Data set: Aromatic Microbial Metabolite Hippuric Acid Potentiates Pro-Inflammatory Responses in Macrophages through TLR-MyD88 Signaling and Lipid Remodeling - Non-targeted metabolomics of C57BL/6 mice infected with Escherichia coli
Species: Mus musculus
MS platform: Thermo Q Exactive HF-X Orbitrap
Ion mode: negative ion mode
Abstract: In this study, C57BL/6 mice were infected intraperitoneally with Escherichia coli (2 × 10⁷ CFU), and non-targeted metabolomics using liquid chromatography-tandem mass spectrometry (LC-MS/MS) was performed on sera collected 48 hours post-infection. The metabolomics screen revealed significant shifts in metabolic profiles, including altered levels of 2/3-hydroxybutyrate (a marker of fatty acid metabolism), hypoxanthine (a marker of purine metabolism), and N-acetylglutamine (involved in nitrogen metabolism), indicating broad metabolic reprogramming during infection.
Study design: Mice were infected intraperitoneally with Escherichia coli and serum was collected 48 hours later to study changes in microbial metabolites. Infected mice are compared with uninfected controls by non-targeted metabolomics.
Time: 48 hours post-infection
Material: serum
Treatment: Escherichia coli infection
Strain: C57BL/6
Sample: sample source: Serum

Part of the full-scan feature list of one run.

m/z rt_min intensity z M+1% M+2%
103.0315 3.19 4.7e5 - - -
137.9865 3.19 2.1e5 - - -
543.2815 3.21 2.7e5 - - -
215.0733 3.23 4.0e6 - - -
223.0805 3.23 4.0e5 - - -
183.0678 3.23 2.7e5 - - -
111.0199 3.25 3.4e6 - - -
88.0404 3.25 5.1e5 - - -
227.1289 3.25 3.7e5 - - -
195.0332 3.25 3.6e5 - - -
91.0220 3.26 3.3e6 1 3 -
87.0452 3.26 2.2e6 - - -
98.9668 3.26 2.3e5 - - -
117.0920 3.26 2.1e5 - - -
222.0772 3.28 3.5e6 - - -
135.9709 3.28 5.5e5 - - -
385.1288 3.30 4.5e5 - - -
103.0518 3.32 3.5e5 - - -
333.0636 3.32 2.4e5 - - -
214.0769 3.34 2.2e6 1 10 36
103.0484 3.34 1.8e6 - - -
117.0192 3.34 1.2e6 - - -
443.0681 3.34 3.9e5 - - -
171.0662 3.34 2.6e5 - - -
322.0770 3.34 2.3e5 - - -
112.9855 3.36 3.1e6 - - -
221.0303 3.36 2.0e6 - - -
388.0558 3.36 5.4e5 - - -
146.0822 3.36 3.3e5 - - -
440.1410 3.36 2.8e5 - - -
166.0138 3.36 2.7e5 - - -
112.0232 3.38 7.1e5 - - -
451.0539 3.38 5.4e5 - - -
85.9996 3.38 5.0e5 - - -
75.0105 3.38 3.5e5 - - -
171.0523 3.40 6.7e5 - - -
149.0454 3.40 4.9e5 - - -
103.0459 3.41 1.0e6 - - -
316.1207 3.41 2.4e5 - - -
269.1395 3.41 2.3e5 - - -
103.0485 3.43 1.6e6 - - -
102.7362 3.43 6.5e5 - - -
103.3452 3.43 6.0e5 - - -
113.0607 3.43 4.0e5 - - -
318.0511 3.43 2.9e5 - - -
100.9856 3.43 2.5e5 - - -
210.0441 3.45 3.3e6 - - -
319.0477 3.45 1.3e6 - - -
103.0461 3.45 9.8e5 - - -
103.0437 3.45 7.8e5 - - -
247.0631 3.45 7.3e5 - - -
96.0203 3.45 3.7e5 - - -
122.0327 3.45 2.7e5 - - -
187.9997 3.45 2.3e5 - - -
103.0485 3.47 1.9e6 - - -
103.0442 3.47 7.7e5 - - -
169.0618 3.47 6.8e5 - - -
281.0989 3.47 4.0e5 - - -
207.0873 3.47 2.6e5 - - -
112.0151 3.49 4.6e5 - - -
89.0309 3.51 2.8e6 - - -
96.9774 3.53 5.0e5 - - -
165.0192 3.54 3.6e5 - - -
289.0373 3.56 6.9e5 - - -
261.0438 3.56 4.5e5 - - -
173.0454 3.56 3.6e5 - - -
166.0511 3.58 3.3e5 - - -
115.0207 3.60 7.1e5 - - -
146.9659 3.60 4.2e5 - - -
221.0123 3.62 2.7e6 - - -
126.9049 3.62 2.1e6 - - -
248.0800 3.62 6.0e5 - - -
189.0462 3.62 5.6e5 - - -
137.0355 3.64 1.6e6 - - -
236.0048 3.64 6.6e5 - - -
133.0314 3.64 4.3e5 - - -
71.0138 3.66 1.1e6 - - -
193.0717 3.66 4.0e5 - - -
88.7803 3.68 1.5e6 - - -
89.2694 3.68 1.4e6 - - -
179.0561 3.68 1.1e6 - - -
93.0013 3.68 6.8e5 - - -
196.0285 3.69 1.3e6 - - -
263.0232 3.69 1.2e6 - - -
258.0791 3.69 6.1e5 - - -
160.0614 3.71 2.6e6 - - -
270.9754 3.71 4.9e5 - - -
119.0349 3.75 3.4e6 - - -
147.0662 3.77 2.8e6 1 5 -
130.0508 3.77 2.4e6 - - -
245.0838 3.77 4.8e5 - - -
207.0951 3.77 2.5e5 - - -
225.1133 3.77 2.2e5 - - -
255.0888 3.79 2.7e5 - - -
231.0986 3.79 2.6e5 - - -
197.0315 3.81 2.7e6 - - -
279.0681 3.81 5.6e5 - - -
135.0451 3.81 4.6e5 - - -
163.0400 3.81 3.5e5 - - -
150.0229 3.83 2.5e5 - - -
219.1068 3.84 2.5e5 - - -
213.0057 3.84 2.1e5 - - -
91.0286 3.86 2.8e6 - - -
73.0294 3.86 2.2e6 - - -
208.0285 3.88 2.9e5 - - -
338.0884 3.90 4.0e5 - - -
215.0733 3.90 3.1e5 - - -
215.1288 3.90 2.9e5 - - -
91.0286 3.92 2.4e6 - - -
233.1547 3.92 4.1e5 - - -
112.9855 3.94 2.9e6 - - -
197.5455 3.94 3.6e5 - - -
91.0220 3.96 3.2e6 - - -
217.0525 3.96 2.6e6 1 9 -
89.0313 3.96 1.1e6 - - -
216.0561 3.96 6.9e5 - - -
228.2050 3.96 3.5e5 - - -
247.0631 3.97 8.8e5 - - -
339.2000 3.97 2.1e5 - - -
363.1661 3.99 3.6e5 - - -
199.0377 3.99 2.2e5 - - -
277.0737 3.99 2.1e5 - - -
191.0197 4.01 2.0e6 - - -
231.0682 4.01 7.4e5 - - -
89.0315 4.01 5.2e5 - - -
210.0441 4.05 4.6e5 - - -
246.0668 4.05 3.4e5 - - -
235.0890 4.05 3.4e5 - - -
166.0179 4.07 3.4e6 - - -
173.0931 4.07 1.4e6 1 5 -
333.1000 4.07 9.1e5 1 13 -
446.1705 4.07 3.9e5 - - -
113.0243 4.07 3.3e5 - - -
363.1107 4.07 2.9e5 - - -
169.0175 4.07 2.3e5 - - -
417.0337 4.07 2.3e5 - - -
138.0196 4.09 3.4e6 - - -
116.0352 4.11 1.8e6 - - -
122.9757 4.11 9.0e5 - - -
332.1037 4.11 2.5e5 - - -
191.0197 4.12 2.3e6 - - -
539.2505 4.12 1.2e6 1 29 7
471.1722 4.12 5.9e5 1 25 -
223.0395 4.12 4.3e5 - - -
111.0451 4.12 3.5e5 - - -
235.0753 4.12 3.4e5 - - -
121.0294 4.14 2.6e6 - - -
372.9708 4.14 2.5e5 - - -
269.0667 4.14 2.4e5 - - -
202.0721 4.14 2.2e5 - - -
103.0486 4.14 2.1e5 - - -
140.9862 4.16 3.5e5 - - -
112.9855 4.18 3.2e6 - - -
327.2330 4.18 1.4e6 1 25 -
298.0780 4.18 3.9e5 - - -
229.0830 4.18 2.3e5 - - -
253.2174 4.20 3.3e6 1 17 -
91.0220 4.20 3.2e6 - - -
115.0764 4.20 2.6e6 - - -
166.0179 4.20 2.5e6 - - -
152.0022 4.20 2.4e6 - - -
277.2174 4.20 7.0e5 1 24 -
303.2330 4.20 6.0e5 - - -
396.1513 4.20 5.0e5 - - -
319.2279 4.20 4.1e5 1 31 -
263.0943 4.20 2.2e5 - - -
87.0088 4.22 3.9e6 - - -
137.0226 4.22 2.3e5 - - -
146.0247 4.22 2.2e5 - - -
267.2330 4.22 2.2e5 - - -
192.0336 4.24 1.7e6 - - -
225.1861 4.24 2.6e5 - - -
149.0454 4.26 4.0e6 - - -
249.0075 4.26 1.8e6 1 12 -
219.0681 4.26 2.3e5 - - -
172.1424 4.26 2.2e5 - - -
129.0192 4.27 2.9e6 - - -
135.0662 4.27 2.9e6 - - -
121.0294 4.29 2.6e6 - - -
695.4289 4.29 3.9e5 1 49 -
151.0070 4.29 2.6e5 - - -
101.0607 4.31 2.1e6 - - -
74.0247 4.31 7.5e5 - - -
146.0458 4.31 3.0e5 - - -
139.0512 4.31 2.3e5 - - -
84.0091 4.33 1.4e6 - - -
221.0124 4.33 5.9e5 - - -
72.9931 4.33 3.5e5 - - -
188.0454 4.33 3.0e5 - - -
239.0925 4.33 2.2e5 - - -
71.0138 4.35 9.9e5 - - -
818.5575 4.35 8.8e5 1 52 17
866.5574 4.35 2.8e5 1 62 -
846.5881 4.35 2.2e5 - - -
143.1076 4.37 3.3e6 - - -
189.0576 4.37 1.7e6 1 6 -
842.5568 4.37 2.2e5 1 46 -
104.0433 4.39 2.8e6 - - -
192.0336 4.39 2.4e6 1 7 -
187.0070 4.39 1.0e6 - - -
159.0298 4.39 4.7e5 - - -
161.0648 4.39 4.0e5 - - -
188.0612 4.39 3.7e5 - - -
121.0294 4.41 2.6e6 - - -
279.1086 4.41 2.4e5 - - -
144.1110 4.42 2.9e5 - - -
129.0193 4.44 3.7e6 - - -
166.0179 4.44 2.7e6 - - -
87.0452 4.44 2.4e6 1 6 -
87.0088 4.44 1.7e6 - - -
235.0395 4.44 3.3e5 - - -
197.0315 4.46 9.2e5 - - -
128.0352 4.48 4.0e6 - - -
379.1419 4.48 2.4e5 - - -
115.0763 4.50 2.4e6 - - -
172.9913 4.50 9.5e5 1 8 -
233.0839 4.52 8.7e5 1 8 -
87.0452 4.54 2.7e6 - - -
524.2788 4.54 7.6e5 1 41 -
500.2787 4.54 5.0e5 - - -
164.0577 4.54 4.1e5 - - -
476.2786 4.54 3.8e5 - - -
154.0370 4.54 3.6e5 - - -
238.0436 4.54 2.4e5 - - -
115.0764 4.56 2.5e6 - - -
437.2675 4.56 6.6e5 1 29 -
101.0608 4.57 2.0e6 - - -
279.1257 4.57 7.5e5 1 13 -
628.3267 4.57 5.5e5 - - -
89.0304 4.57 4.4e5 - - -
69.0345 4.57 2.4e5 - - -
232.0875 4.57 2.3e5 - - -
138.0196 4.59 3.4e6 - - -
121.0295 4.59 2.9e6 - - -
85.0295 4.59 1.5e6 - - -
582.3426 4.59 5.5e5 1 35 -
96.9774 4.59 5.2e5 - - -
213.0154 4.59 4.2e5 - - -
164.0577 4.59 3.9e5 - - -
604.3269 4.59 3.4e5 1 38 -
434.2397 4.59 2.6e5 - - -
197.0316 4.61 8.0e5 - - -
230.1147 4.61 4.9e5 - - -
581.3299 4.61 4.9e5 - - -
481.2365 4.61 3.0e5 - - -
166.0510 4.61 2.6e5 - - -
112.9855 4.63 3.0e6 - - -
435.2519 4.63 1.1e6 1 24 -
239.0401 4.63 9.4e5 - - -
494.3258 4.63 5.7e5 1 29 -
585.3612 4.63 3.5e5 1 23 -
556.3263 4.65 3.4e6 1 24 5
409.2364 4.65 2.0e6 1 22 -
237.0915 4.65 1.4e6 - - -
464.2785 4.65 3.4e5 - - -
459.2522 4.65 3.1e5 1 45 -
137.9865 4.65 3.0e5 - - -
89.0291 4.65 2.7e5 - - -
463.2836 4.65 2.4e5 - - -
518.3258 4.65 2.2e5 1 36 -
157.1233 4.67 3.2e6 - - -
103.0149 4.67 8.7e5 - - -
335.0793 4.67 5.0e5 - - -
135.9709 4.69 5.6e5 - - -
139.0070 4.69 3.5e5 - - -
89.0190 4.69 3.4e5 - - -
101.0608 4.70 2.0e6 - - -
171.0524 4.70 4.9e5 - - -
112.0152 4.70 3.1e5 - - -
205.1598 4.70 3.0e5 - - -
172.0979 4.70 2.2e5 - - -
115.0764 4.72 2.7e6 - - -
76.9700 4.72 8.9e5 - - -
79.9574 4.72 4.3e5 - - -
244.9082 4.72 2.7e5 - - -
372.1051 4.74 4.1e5 1 18 -
96.0203 4.74 2.3e5 - - -
112.9856 4.78 3.5e6 - - -
91.0221 4.78 3.2e6 - - -
144.0302 4.78 2.5e6 - - -
111.0200 4.78 2.3e6 1 5 -
243.0623 4.78 9.9e5 - - -
128.0323 4.78 5.4e5 - - -
134.0490 4.78 4.2e5 - - -
213.1861 4.78 2.6e5 - - -
289.1407 4.78 2.1e5 - - -
369.0611 4.80 8.9e5 1 14 -
339.1232 4.80 6.8e5 - - -
276.0160 4.80 3.2e5 - - -
79.9574 4.82 6.9e5 - - -
317.0183 4.82 2.8e5 - - -
68.9957 4.82 2.4e5 - - -
112.9856 4.84 3.6e6 1 2 -
257.0781 4.84 3.2e5 - - -
155.0098 4.85 2.3e6 1 5 -
371.0768 4.85 5.6e5 - - -
134.0490 4.85 5.1e5 - - -
126.9956 4.85 4.8e5 - - -
374.1207 4.85 2.6e5 - - -
144.0302 4.87 4.0e6 - - -
245.0780 4.87 1.5e6 1 11 -
299.0079 4.87 4.7e5 - - -
336.0795 4.87 4.6e5 - - -
96.9774 4.87 4.3e5 - - -
301.0566 4.87 3.4e5 - - -
289.0374 4.87 2.4e5 - - -
243.1238 4.87 2.2e5 - - -
124.9961 4.87 2.1e5 - - -
124.9885 4.89 4.7e5 - - -
124.9801 4.89 2.1e5 - - -
90.0277 4.91 3.9e6 - - -
116.9285 4.91 8.1e5 - - -
119.0349 4.93 3.0e6 - - -
157.1234 4.93 2.9e6 - - -
115.0764 4.93 2.8e6 - - -
79.9574 4.93 9.2e5 - - -
279.0600 4.93 5.4e5 - - -
121.0255 4.95 7.8e5 - - -
106.9808 4.95 4.4e5 - - -
134.0491 4.95 4.1e5 - - -
89.0313 4.95 3.0e5 - - -
145.0336 4.95 2.3e5 - - -
287.0080 4.95 2.1e5 - - -
129.0388 4.97 3.8e6 - - -
87.0452 4.97 2.1e6 - - -
294.9935 4.97 6.9e5 - - -
150.0172 4.97 5.3e5 - - -
125.9908 4.97 4.3e5 - - -
104.0119 4.97 3.5e5 - - -
297.1530 4.97 2.7e5 - - -
119.0350 4.99 3.4e6 - - -
91.0221 4.99 2.9e6 - - -
121.0295 4.99 2.6e6 - - -
146.0459 4.99 1.6e6 - - -
197.0316 4.99 4.5e5 - - -
302.0519 4.99 3.2e5 - - -
89.0178 4.99 2.2e5 - - -
336.0728 4.99 2.1e5 - - -
129.0193 5.00 4.1e6 - - -
249.0076 5.00 2.9e6 - - -
186.0457 5.00 1.9e6 - - -
126.0196 5.00 1.7e6 1 5 -
217.0526 5.00 8.6e5 - - -
184.0711 5.00 8.3e5 - - -
221.0125 5.00 6.7e5 - - -
265.1480 5.00 5.2e5 - - -
188.0454 5.00 5.1e5 - - -
216.0562 5.00 2.2e5 - - -
143.1077 5.02 3.2e6 - - -
110.0359 5.02 7.2e5 - - -
105.0191 5.02 3.6e5 - - -
82.0299 5.02 2.9e5 - - -
227.9607 5.02 2.3e5 - - -
115.0764 5.04 2.7e6 - - -
90.0278 5.04 2.4e6 - - -
249.0076 5.06 3.3e6 1 9 6
101.0608 5.06 2.3e6 - - -
193.0718 5.08 8.6e5 - - -
293.0880 5.08 2.5e5 - - -
322.0716 5.10 3.2e5 - - -
138.0196 5.12 3.3e6 - - -
91.0221 5.12 3.2e6 1 3 -
129.0193 5.12 3.1e6 - - -
84.0091 5.12 1.4e6 - - -
73.0295 5.12 1.4e6 - - -
151.0400 5.12 3.7e5 - - -
197.0316 5.12 3.6e5 - - -
96.9774 5.14 4.4e5 - - -
101.0608 5.15 2.3e6 - - -
191.0198 5.17 3.5e6 - - -
87.0452 5.19 2.3e6 - - -
171.1391 5.19 1.8e6 - - -
84.0091 5.19 1.4e6 - - -
174.0989 5.19 1.3e6 - - -
76.9701 5.19 9.0e5 - - -
121.0295 5.21 2.9e6 - - -
187.0725 5.23 3.7e6 - - -
158.1267 5.23 3.6e5 - - -
247.0631 5.27 3.4e5 - - -
122.0328 5.27 2.2e5 - - -
101.0608 5.28 2.1e6 - - -
147.0451 5.28 7.1e5 - - -
87.0451 5.32 2.5e6 - - -
189.0405 5.32 2.3e6 - - -
131.0349 5.32 5.4e5 - - -
160.0615 5.34 1.6e6 - - -
123.9020 5.34 2.1e5 - - -
191.0198 5.36 3.5e6 - - -
112.9856 5.36 2.8e6 - - -
171.1391 5.36 1.9e6 - - -
73.0295 5.36 1.4e6 - - -
238.1279 5.36 4.2e5 - - -
307.0843 5.36 3.7e5 - - -
181.0368 5.36 2.6e5 - - -
91.0221 5.38 3.4e6 1 2 -
110.0723 5.38 2.3e5 - - -
313.0713 5.40 4.1e5 - - -
189.0405 5.42 2.7e6 1 7 -
160.0616 5.42 1.5e6 1 8 -
147.0451 5.42 1.2e6 1 5 -
